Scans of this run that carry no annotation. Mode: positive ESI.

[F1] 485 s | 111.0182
84.996; 29 | 100.015; 100 | 109.020; 39

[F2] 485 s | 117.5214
108.518; 100

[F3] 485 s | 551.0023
208.910; 18 | 227.195; 18 | 229.919; 23 | 265.791; 15 | 274.886; 25 | 317.962; 19 | 324.848; 35 | 486.054; 27 | 487.197; 19 | 514.869; 25 | 527.988; 74 | 529.010; 24 | 533.254; 24 | 536.998; 100 | 537.487; 20 | 537.998; 27 | 548.493; 18 | 549.374; 13

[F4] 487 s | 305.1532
168.944; 9 | 217.883; 11 | 254.913; 12 | 262.900; 14 | 265.068; 12 | 303.139; 8 | 305.157; 100

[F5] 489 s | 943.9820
196.956; 51 | 311.303; 87 | 321.130; 45 | 398.266; 78 | 411.829; 50 | 433.255; 56 | 526.722; 54 | 568.891; 58 | 643.402; 64 | 690.200; 78 | 694.618; 47 | 702.663; 46 | 717.455; 53 | 826.344; 45 | 836.629; 54 | 900.943; 62 | 927.489; 57 | 931.204; 100

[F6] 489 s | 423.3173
142.120; 32 | 150.135; 36 | 173.010; 64 | 174.991; 100 | 184.896; 27 | 193.158; 24 | 308.911; 39 | 309.091; 38 | 356.770; 28 | 363.792; 36 | 367.958; 26 | 378.854; 29 | 403.240; 38 | 406.384; 32 | 407.384; 36 | 418.246; 27 | 421.226; 43 | 421.332; 35

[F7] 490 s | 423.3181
157.032; 17 | 157.155; 24 | 189.036; 36 | 196.861; 18 | 244.843; 23 | 320.788; 24 | 347.802; 19 | 357.910; 30 | 360.211; 16 | 360.821; 22 | 378.115; 13 | 379.233; 32 | 395.232; 45 | 397.228; 16 | 400.241; 14 | 401.253; 16 | 419.250; 16 | 423.323; 100

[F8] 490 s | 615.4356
217.874; 80 | 218.907; 62 | 227.079; 68 | 263.168; 49 | 269.254; 60 | 283.268; 50 | 297.320; 50 | 329.238; 72 | 342.357; 66 | 388.159; 51 | 443.377; 48 | 476.963; 56 | 595.316; 62 | 597.431; 68 | 597.592; 92 | 601.464; 44 | 613.412; 100 | 613.528; 54

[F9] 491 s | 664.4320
89.056; 8 | 91.076; 9 | 133.085; 11 | 161.123; 6 | 302.898; 6 | 341.343; 8 | 354.795; 6 | 481.107; 7 | 481.259; 8 | 500.382; 6 | 513.422; 7 | 587.329; 6 | 601.215; 6 | 644.867; 6 | 653.436; 10 | 661.952; 13 | 662.442; 6 | 664.437; 100

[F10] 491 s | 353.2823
97.049; 85 | 167.184; 61 | 202.870; 49 | 286.810; 40 | 313.295; 60 | 314.025; 81 | 317.280; 7 | 331.295; 100 | 332.303; 55 | 333.274; 29 | 333.895; 38 | 334.283; 27 | 351.180; 67 | 351.239; 33 | 353.283; 82

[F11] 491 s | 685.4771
125.069; 20 | 177.107; 25 | 199.122; 20 | 210.147; 18 | 249.001; 28 | 283.247; 16 | 286.819; 21 | 309.108; 20 | 312.293; 17 | 390.237; 17 | 448.381; 33 | 570.730; 15 | 626.046; 16 | 656.433; 17 | 662.370; 19 | 664.714; 19 | 667.498; 20 | 685.484; 100

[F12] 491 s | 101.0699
100.937; 34 | 101.071; 100 | 101.197; 14 | 101.226; 7 | 101.256; 8 | 101.489; 4

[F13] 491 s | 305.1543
90.974; 32 | 281.902; 66 | 285.270; 69 | 286.284; 100 | 288.138; 46 | 300.718; 18 | 303.272; 15 | 303.320; 41

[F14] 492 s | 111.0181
88.002; 73 | 97.007; 100 | 100.015; 19

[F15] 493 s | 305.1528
96.087; 62 | 135.113; 100 | 157.982; 53 | 185.885; 48 | 281.902; 95 | 282.016; 82

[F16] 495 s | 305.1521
98.987; 9 | 156.927; 9 | 162.906; 11 | 200.920; 7 | 252.903; 6 | 263.890; 9 | 281.902; 6 | 281.939; 6 | 302.212; 6 | 303.141; 6 | 305.156; 100

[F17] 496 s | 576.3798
99.115; 73 | 100.065; 62 | 169.202; 61 | 177.112; 63 | 243.940; 64 | 247.165; 63 | 254.143; 95 | 272.861; 55 | 333.210; 55 | 341.339; 88 | 343.222; 52 | 402.817; 67 | 485.856; 100 | 493.276; 95 | 538.878; 53 | 566.388; 81 | 569.314; 58 | 574.449; 96

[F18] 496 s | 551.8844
89.060; 73 | 133.973; 58 | 221.135; 66 | 254.139; 74 | 261.079; 58 | 277.161; 83 | 346.179; 80 | 374.215; 98 | 418.224; 94 | 420.012; 70 | 429.254; 61 | 451.943; 74 | 509.987; 78 | 511.394; 71 | 528.011; 77 | 529.249; 59 | 537.008; 98 | 537.995; 100

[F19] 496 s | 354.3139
87.042; 55 | 99.061; 35 | 101.042; 27 | 240.914; 58 | 257.229; 27 | 312.144; 40 | 313.289; 46 | 313.322; 34 | 329.888; 30 | 331.305; 100 | 332.305; 55 | 343.234; 33 | 349.324; 42 | 352.355; 65

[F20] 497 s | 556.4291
95.084; 11 | 185.993; 16 | 210.911; 10 | 234.113; 12 | 308.220; 43 | 308.263; 10 | 309.223; 10 | 311.238; 13 | 334.270; 13 | 338.226; 10 | 364.242; 10 | 365.251; 14 | 387.218; 16 | 510.757; 16 | 527.201; 12 | 540.485; 11 | 554.372; 100 | 554.872; 37

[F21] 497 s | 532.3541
89.059; 19 | 133.083; 8 | 264.854; 5 | 278.179; 9 | 290.153; 12 | 298.314; 7 | 309.206; 5 | 329.257; 9 | 333.189; 9 | 343.318; 7 | 377.193; 10 | 394.295; 7 | 402.253; 7 | 457.791; 8 | 514.407; 6 | 514.747; 6 | 521.369; 8 | 532.359; 100

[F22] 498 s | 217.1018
216.067; 7 | 216.092; 8 | 216.117; 13 | 217.070; 8 | 217.103; 100 | 217.195; 11

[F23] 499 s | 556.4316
183.102; 5 | 234.189; 4 | 240.154; 4 | 260.205; 7 | 288.177; 8 | 302.801; 4 | 308.230; 10 | 334.283; 6 | 339.225; 4 | 386.741; 4 | 472.871; 5 | 499.969; 7 | 537.698; 4 | 553.410; 5 | 553.873; 5 | 554.372; 7 | 554.411; 4 | 556.436; 100

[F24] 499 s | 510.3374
95.012; 20 | 142.167; 13 | 221.135; 15 | 254.183; 21 | 283.182; 21 | 340.803; 15 | 372.804; 11 | 421.221; 17 | 427.379; 15 | 429.300; 15 | 469.377; 19 | 480.765; 15 | 481.296; 18 | 492.360; 21 | 500.355; 23 | 507.357; 14 | 507.978; 14 | 510.339; 100

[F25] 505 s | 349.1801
191.071; 16 | 193.078; 18 | 218.877; 15 | 239.115; 16 | 271.931; 16 | 284.810; 18 | 331.297; 19 | 349.182; 100

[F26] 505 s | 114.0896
113.069; 16 | 114.065; 9 | 114.090; 100 | 114.120; 37

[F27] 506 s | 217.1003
80.945; 48 | 90.978; 100 | 170.962; 54 | 175.954; 74 | 200.995; 59

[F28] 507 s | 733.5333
162.051; 59 | 175.141; 74 | 233.172; 58 | 241.211; 51 | 291.209; 100 | 316.174; 58 | 321.940; 67 | 358.259; 74 | 373.929; 72 | 423.316; 48 | 461.289; 61 | 530.691; 47 | 555.416; 46 | 580.754; 87 | 621.728; 65 | 646.920; 82 | 701.013; 62 | 730.627; 46

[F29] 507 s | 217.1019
82.942; 8 | 217.105; 100

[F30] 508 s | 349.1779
155.066; 18 | 178.881; 11 | 242.846; 11 | 291.937; 9 | 303.250; 7 | 347.174; 19 | 349.182; 100

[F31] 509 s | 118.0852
99.511; 23 | 118.085; 100

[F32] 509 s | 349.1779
123.043; 93 | 179.102; 46 | 215.114; 76 | 302.825; 39 | 304.920; 72 | 308.108; 60 | 323.918; 63 | 347.198; 100

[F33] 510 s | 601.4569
184.881; 7 | 286.813; 5 | 297.089; 7 | 351.268; 4 | 362.824; 5 | 390.285; 6 | 411.362; 6 | 499.861; 5 | 499.959; 10 | 507.669; 11 | 532.357; 7 | 535.910; 8 | 555.964; 8 | 580.465; 6 | 598.432; 7 | 598.469; 6 | 599.450; 6 | 601.461; 100

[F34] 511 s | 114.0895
111.511; 22 | 114.092; 100

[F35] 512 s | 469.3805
107.968; 5 | 171.057; 4 | 176.053; 6 | 184.887; 4 | 233.227; 5 | 240.852; 2 | 256.241; 5 | 284.817; 12 | 302.819; 4 | 345.840; 4 | 352.796; 4 | 400.206; 4 | 423.790; 3 | 435.729; 3 | 450.432; 5 | 469.384; 100

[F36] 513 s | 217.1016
101.079; 2 | 159.082; 15 | 198.099; 8 | 217.103; 100

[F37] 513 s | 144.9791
121.964; 100 | 144.981; 97

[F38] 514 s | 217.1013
105.208; 4 | 175.099; 15 | 217.102; 100

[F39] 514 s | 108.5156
89.962; 92 | 99.511; 100

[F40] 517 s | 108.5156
97.010; 100 | 99.513; 83

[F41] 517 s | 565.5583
117.091; 6 | 204.048; 6 | 244.160; 7 | 281.296; 24 | 282.279; 69 | 283.282; 13 | 293.206; 5 | 299.301; 16 | 309.324; 18 | 310.308; 54 | 311.311; 21 | 327.344; 16 | 328.344; 9 | 342.780; 6 | 368.795; 8 | 399.146; 5 | 399.185; 5 | 565.565; 100

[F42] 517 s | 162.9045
143.959; 100

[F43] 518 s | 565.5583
188.808; 3 | 196.100; 3 | 218.954; 2 | 281.303; 7 | 282.279; 32 | 283.276; 4 | 299.307; 5 | 309.325; 8 | 310.311; 36 | 311.306; 3 | 312.345; 3 | 325.274; 3 | 327.332; 7 | 328.335; 2 | 341.042; 4 | 367.320; 4 | 563.465; 2 | 565.564; 100

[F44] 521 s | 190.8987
150.072; 84 | 189.113; 100

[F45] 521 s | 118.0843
118.067; 27 | 118.088; 100 | 118.214; 9

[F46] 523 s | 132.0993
86.094; 50 | 87.094; 21 | 109.018; 29 | 112.014; 34 | 115.961; 60 | 126.957; 26 | 132.101; 100

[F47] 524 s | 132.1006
86.096; 100 | 112.017; 32 | 115.961; 22 | 132.099; 94

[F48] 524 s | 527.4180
190.903; 100 | 191.919; 26 | 208.914; 28 | 275.046; 28 | 278.225; 55 | 345.811; 29 | 382.760; 31 | 457.979; 35 | 486.710; 30

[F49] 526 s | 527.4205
175.054; 11 | 180.920; 11 | 190.876; 9 | 190.902; 75 | 208.909; 11 | 240.912; 7 | 247.890; 9 | 259.080; 6 | 324.812; 12 | 354.695; 8 | 384.474; 10 | 391.042; 7 | 444.747; 8 | 459.131; 5 | 479.377; 7 | 525.255; 5 | 525.434; 7 | 527.428; 100

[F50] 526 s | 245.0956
139.112; 28 | 157.080; 22 | 165.111; 20 | 182.900; 17 | 187.096; 19 | 194.908; 5 | 245.096; 100

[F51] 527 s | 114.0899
113.069; 18 | 114.090; 100 | 114.112; 19

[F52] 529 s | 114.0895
113.068; 27 | 114.066; 18 | 114.090; 100 | 114.110; 8

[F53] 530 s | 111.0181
99.304; 21 | 99.511; 100 | 100.509; 36 | 100.956; 21 | 108.515; 15 | 109.247; 7

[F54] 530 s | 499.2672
113.023; 34 | 190.905; 37 | 284.809; 100 | 285.823; 33 | 291.147; 35 | 295.185; 28 | 300.883; 56 | 302.824; 66 | 357.001; 60 | 433.743; 36 | 497.107; 29 | 497.238; 34 | 497.355; 33

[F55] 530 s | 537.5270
184.889; 5 | 187.087; 6 | 281.293; 11 | 282.277; 100 | 282.320; 4 | 283.279; 22 | 299.300; 28 | 312.285; 6 | 319.262; 5 | 369.281; 5 | 377.214; 4 | 478.288; 4 | 494.723; 6 | 495.297; 6 | 499.273; 5 | 500.290; 4 | 535.384; 4 | 537.530; 57

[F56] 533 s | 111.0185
100.010; 100

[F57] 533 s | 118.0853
118.087; 100

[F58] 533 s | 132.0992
86.097; 51 | 86.117; 23 | 116.972; 16 | 132.101; 100

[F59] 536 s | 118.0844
106.523; 21 | 118.085; 100

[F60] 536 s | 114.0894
102.011; 21 | 114.090; 100

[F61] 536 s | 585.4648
158.962; 5 | 190.899; 7 | 224.132; 5 | 307.222; 5 | 343.769; 5 | 351.250; 4 | 363.891; 5 | 417.960; 5 | 423.905; 7 | 446.706; 4 | 452.405; 4 | 493.215; 5 | 566.494; 6 | 582.347; 5 | 582.521; 7 | 582.562; 4 | 583.374; 4 | 585.469; 100

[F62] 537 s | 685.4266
117.093; 8 | 157.096; 6 | 190.902; 12 | 258.887; 5 | 290.821; 4 | 342.761; 4 | 369.263; 4 | 394.379; 4 | 395.346; 5 | 407.380; 5 | 445.285; 3 | 448.284; 5 | 460.966; 3 | 474.753; 4 | 475.151; 4 | 523.364; 6 | 545.366; 4 | 685.433; 100

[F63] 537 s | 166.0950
124.085; 100 | 148.084; 21

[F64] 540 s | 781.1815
115.087; 14 | 175.135; 12 | 227.236; 19 | 265.024; 10 | 277.149; 11 | 287.191; 11 | 317.213; 11 | 318.186; 12 | 342.921; 10 | 371.278; 11 | 430.099; 12 | 443.166; 14 | 564.938; 13 | 579.011; 11 | 699.453; 11 | 745.123; 22 | 777.051; 12 | 781.182; 100

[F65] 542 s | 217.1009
215.150; 100

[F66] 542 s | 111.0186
98.961; 100

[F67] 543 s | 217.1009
80.950; 13 | 137.096; 13 | 161.089; 18 | 217.100; 100

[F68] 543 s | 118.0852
117.982; 17 | 118.086; 100

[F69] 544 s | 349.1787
209.078; 8 | 239.152; 15 | 265.156; 5 | 304.836; 13 | 347.204; 11 | 349.184; 100

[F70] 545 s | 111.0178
97.010; 100 | 101.009; 17

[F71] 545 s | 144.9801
89.824; 3 | 96.744; 3 | 103.953; 28 | 121.966; 81 | 144.979; 100

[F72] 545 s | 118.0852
97.012; 20 | 118.085; 100

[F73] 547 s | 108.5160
108.057; 100

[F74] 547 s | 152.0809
111.089; 100 | 152.081; 56

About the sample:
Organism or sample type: Homo sapiens
Mass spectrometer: maXis
Method: C18 reverse phase, ESI positive, maXis
Extract: ethanol-water 1:1
Material: facial skin swab
Clinical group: healthy
Study: Shiseido skin samples
Keywords: skin, beauty products
